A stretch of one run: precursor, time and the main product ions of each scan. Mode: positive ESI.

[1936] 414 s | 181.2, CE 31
{"ms2": [[132.3, 3], [133.2, 54], [134.2, 100], [135.1, 38], [136.1, 4], [149.0, 23], [152.1, 9], [153.1, 5], [154.2, 5], [162.1, 7], [163.1, 16], [164.2, 6]]}

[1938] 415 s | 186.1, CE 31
{"ms2": [[77.1, 7], [95.1, 9], [104.1, 10], [110.1, 29], [111.2, 5], [120.0, 12], [123.2, 22], [126.1, 4], [139.2, 12], [140.2, 7], [143.0, 20], [149.2, 6], [151.2, 12], [153.1, 4], [157.2, 12], [158.3, 4], [167.1, 63], [168.2, 30], [169.0, 87], [170.1, 100]]}

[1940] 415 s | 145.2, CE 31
{"ms2": [[85.1, 14], [98.3, 4], [99.1, 28], [102.0, 6], [127.0, 100]]}

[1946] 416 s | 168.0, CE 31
{"ms2": [[107.1, 6], [109.2, 4], [121.0, 27], [122.1, 11], [123.1, 9], [125.1, 9], [126.1, 4], [131.1, 3], [135.1, 5], [139.1, 19], [140.1, 17], [149.1, 30], [150.0, 100], [151.1, 12]]}

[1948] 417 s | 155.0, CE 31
{"ms2": [[81.2, 3], [93.1, 23], [95.2, 14], [97.1, 5], [99.1, 4], [108.2, 8], [109.1, 33], [110.2, 11], [111.1, 7], [112.1, 4], [113.1, 9], [119.1, 5], [122.1, 17], [123.1, 18], [126.1, 8], [127.1, 15], [136.0, 50], [137.0, 100], [138.1, 6]]}

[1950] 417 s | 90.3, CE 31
{"ms2": [[61.6, 31], [62.3, 20], [72.1, 100], [73.3, 6]]}

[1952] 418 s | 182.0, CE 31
{"ms2": [[133.2, 48], [134.1, 100], [135.1, 43], [136.2, 6], [149.0, 4], [153.2, 4], [154.1, 8], [162.0, 3], [163.2, 15], [164.0, 31], [165.0, 4]]}

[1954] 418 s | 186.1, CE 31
{"ms2": [[77.1, 8], [95.1, 9], [104.1, 12], [110.1, 37], [111.2, 5], [120.0, 14], [123.2, 23], [125.1, 3], [126.2, 3], [138.4, 5], [139.1, 12], [140.1, 7], [142.3, 4], [143.0, 19], [149.1, 5], [151.2, 12], [153.0, 4], [157.1, 13], [158.1, 5], [167.1, 66], [168.3, 37], [169.1, 92], [170.0, 100]]}

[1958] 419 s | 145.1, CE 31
{"ms2": [[85.1, 17], [98.2, 5], [99.1, 29], [102.1, 10], [126.2, 6], [127.1, 100]]}

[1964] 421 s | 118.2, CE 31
{"ms2": [[72.1, 100], [75.1, 11], [90.2, 3], [100.1, 11], [101.1, 8]]}

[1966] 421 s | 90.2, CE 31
{"ms2": [[61.5, 19], [62.2, 46], [72.1, 100], [73.1, 4]]}

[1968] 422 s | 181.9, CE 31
{"ms2": [[133.2, 51], [134.1, 100], [135.1, 46], [136.1, 7], [149.1, 3], [153.1, 4], [154.2, 9], [162.0, 4], [163.2, 17], [164.0, 46]]}

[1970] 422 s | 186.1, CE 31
{"ms2": [[77.1, 6], [95.1, 10], [104.1, 10], [110.1, 23], [111.2, 3], [120.1, 12], [123.2, 15], [125.2, 3], [126.2, 3], [139.1, 11], [140.1, 5], [141.1, 3], [142.9, 18], [149.1, 4], [151.1, 8], [157.1, 9], [158.2, 4], [167.1, 53], [168.3, 27], [169.0, 64], [170.1, 100]]}

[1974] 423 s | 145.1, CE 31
{"ms2": [[85.1, 17], [98.1, 4], [99.1, 28], [102.0, 9], [127.0, 100]]}

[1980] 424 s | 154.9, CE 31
{"ms2": [[81.1, 5], [93.1, 22], [95.1, 13], [97.1, 5], [99.1, 5], [108.1, 9], [109.2, 41], [110.2, 11], [111.1, 6], [112.1, 3], [113.2, 8], [122.0, 19], [123.1, 8], [126.1, 10], [127.2, 9], [136.0, 56], [137.0, 100], [138.1, 5]]}

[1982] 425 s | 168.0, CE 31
{"ms2": [[95.1, 3], [97.2, 4], [105.2, 6], [107.2, 9], [109.1, 4], [121.2, 38], [122.1, 13], [123.1, 15], [124.1, 4], [125.1, 11], [126.1, 6], [135.1, 4], [139.2, 23], [140.2, 27], [149.1, 54], [150.0, 100], [151.2, 17]]}

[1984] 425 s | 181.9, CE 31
{"ms2": [[133.1, 43], [134.2, 100], [135.1, 40], [136.1, 7], [153.1, 3], [154.2, 8], [162.0, 3], [163.2, 19], [164.0, 43]]}

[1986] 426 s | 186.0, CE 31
{"ms2": [[77.1, 7], [95.1, 10], [104.1, 11], [110.2, 29], [111.2, 5], [120.1, 12], [123.2, 20], [125.1, 3], [126.1, 5], [138.3, 4], [139.1, 12], [140.1, 8], [142.3, 4], [143.1, 17], [149.2, 5], [151.1, 10], [153.1, 4], [157.1, 15], [158.1, 5], [167.1, 61], [168.2, 31], [169.1, 85], [170.0, 100]]}

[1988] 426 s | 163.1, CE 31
{"ms2": [[89.1, 28], [101.1, 6], [107.1, 100], [116.3, 4], [117.1, 16], [118.0, 3], [119.1, 16], [121.1, 4], [131.2, 4], [132.0, 11], [134.0, 6], [135.1, 7], [136.1, 4], [144.0, 14], [145.0, 27], [145.9, 32], [147.0, 4]]}

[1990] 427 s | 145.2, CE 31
{"ms2": [[85.1, 16], [98.2, 5], [99.1, 29], [102.1, 10], [126.3, 6], [127.1, 100]]}

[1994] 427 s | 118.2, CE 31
{"ms2": [[71.2, 5], [72.1, 100], [75.1, 10], [90.1, 4], [100.1, 12], [101.1, 6], [118.2, 3]]}

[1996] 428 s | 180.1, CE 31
{"ms2": [[105.1, 6], [121.1, 4], [123.2, 4], [132.2, 7], [133.1, 83], [134.1, 100], [135.2, 27], [137.1, 4], [145.0, 3], [146.9, 4], [150.9, 44], [152.1, 29], [153.1, 3], [161.2, 23], [162.1, 62], [163.1, 84]]}

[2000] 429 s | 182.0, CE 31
{"ms2": [[133.2, 51], [134.1, 100], [135.1, 40], [136.1, 7], [153.1, 3], [154.2, 7], [162.1, 4], [163.8, 77]]}

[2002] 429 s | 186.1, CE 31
{"ms2": [[77.1, 6], [95.1, 10], [104.1, 10], [110.1, 31], [111.2, 4], [120.1, 14], [123.1, 21], [126.2, 4], [138.2, 4], [139.1, 10], [140.1, 7], [141.1, 4], [142.9, 20], [149.2, 5], [151.1, 12], [157.1, 11], [158.2, 4], [166.5, 3], [167.1, 54], [168.3, 33], [169.0, 86], [170.1, 100]]}

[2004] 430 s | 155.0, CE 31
{"ms2": [[81.2, 4], [93.1, 23], [95.1, 12], [97.2, 7], [99.1, 4], [108.0, 7], [109.1, 37], [110.1, 10], [111.1, 8], [112.1, 5], [113.1, 6], [119.1, 4], [121.1, 4], [122.2, 22], [123.1, 5], [126.1, 10], [127.2, 10], [136.0, 65], [137.1, 100], [138.1, 6]]}

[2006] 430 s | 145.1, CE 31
{"ms2": [[85.1, 18], [98.2, 3], [99.1, 29], [102.0, 9], [126.2, 4], [127.0, 100]]}

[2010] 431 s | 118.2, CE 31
{"ms2": [[72.1, 100], [75.0, 9], [90.1, 3], [100.1, 10], [101.0, 6], [118.1, 4]]}

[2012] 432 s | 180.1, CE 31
{"ms2": [[105.1, 5], [123.1, 6], [132.1, 13], [133.1, 75], [134.1, 84], [135.1, 20], [137.2, 5], [145.2, 5], [147.2, 5], [148.1, 4], [149.1, 4], [150.9, 58], [152.1, 37], [161.1, 26], [162.0, 83], [163.1, 100]]}

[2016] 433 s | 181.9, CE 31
{"ms2": [[133.1, 48], [134.1, 100], [135.1, 44], [136.1, 7], [153.0, 4], [154.0, 7], [162.1, 4], [163.3, 17], [164.0, 51]]}

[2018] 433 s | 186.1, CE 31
{"ms2": [[77.2, 5], [95.1, 9], [104.1, 11], [110.1, 27], [111.1, 5], [120.1, 13], [123.1, 23], [125.1, 3], [126.1, 4], [138.1, 3], [139.1, 11], [140.1, 6], [141.1, 3], [142.9, 20], [149.2, 4], [151.1, 11], [157.1, 13], [158.2, 5], [167.1, 65], [168.3, 34], [169.1, 92], [170.1, 100]]}

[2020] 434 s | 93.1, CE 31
{"ms2": [[57.1, 9], [75.0, 100]]}

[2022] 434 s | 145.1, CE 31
{"ms2": [[85.1, 21], [98.2, 3], [99.1, 28], [102.0, 10], [103.2, 3], [126.3, 7], [127.1, 100]]}

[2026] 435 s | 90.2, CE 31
{"ms2": [[60.4, 5], [61.5, 18], [62.2, 49], [63.2, 5], [72.1, 100]]}

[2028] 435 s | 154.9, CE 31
{"ms2": [[81.2, 4], [93.1, 22], [95.2, 12], [97.2, 5], [99.2, 4], [108.2, 6], [109.2, 36], [110.1, 11], [111.1, 6], [112.1, 4], [113.2, 7], [122.1, 18], [123.2, 4], [126.1, 8], [127.1, 10], [136.0, 56], [137.1, 100], [138.2, 6]]}

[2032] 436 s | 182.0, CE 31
{"ms2": [[133.1, 50], [134.2, 100], [135.1, 39], [136.2, 6], [153.1, 3], [154.1, 8], [163.3, 17], [163.9, 56]]}

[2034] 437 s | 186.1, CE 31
{"ms2": [[77.2, 7], [95.0, 8], [104.1, 10], [110.1, 26], [111.2, 4], [120.1, 13], [123.2, 20], [126.1, 3], [139.1, 12], [140.2, 6], [142.9, 19], [149.2, 4], [151.1, 10], [153.0, 4], [157.1, 11], [158.1, 4], [167.0, 54], [168.3, 29], [169.1, 84], [170.1, 100]]}

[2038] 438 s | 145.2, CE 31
{"ms2": [[85.1, 21], [98.3, 4], [99.1, 27], [102.0, 9], [126.2, 4], [127.0, 100]]}

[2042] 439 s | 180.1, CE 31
{"ms2": [[105.2, 6], [123.2, 4], [132.2, 8], [133.1, 76], [134.1, 68], [135.2, 19], [145.1, 4], [147.1, 7], [148.1, 3], [149.1, 3], [151.0, 47], [152.1, 34], [153.2, 3], [161.2, 29], [162.0, 70], [163.1, 100]]}

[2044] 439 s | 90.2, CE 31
{"ms2": [[61.0, 16], [62.1, 46], [72.1, 100], [73.1, 18]]}

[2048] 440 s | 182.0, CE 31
{"ms2": [[133.2, 54], [134.1, 100], [135.1, 44], [136.1, 6], [153.1, 4], [154.1, 10], [162.0, 3], [163.3, 19], [163.9, 39]]}

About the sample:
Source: Rattus norvegicus
Acquired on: Thermo Q Exactive Orbitrap
This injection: method: positive mode, reversed phase C18-PFP; material: brain tissue; chromatography: Reversed phase; ACE Excel 2 C18-PFP (100 x 2.1mm, 2um)
Title: Cocaine administration and withdrawal
Accession: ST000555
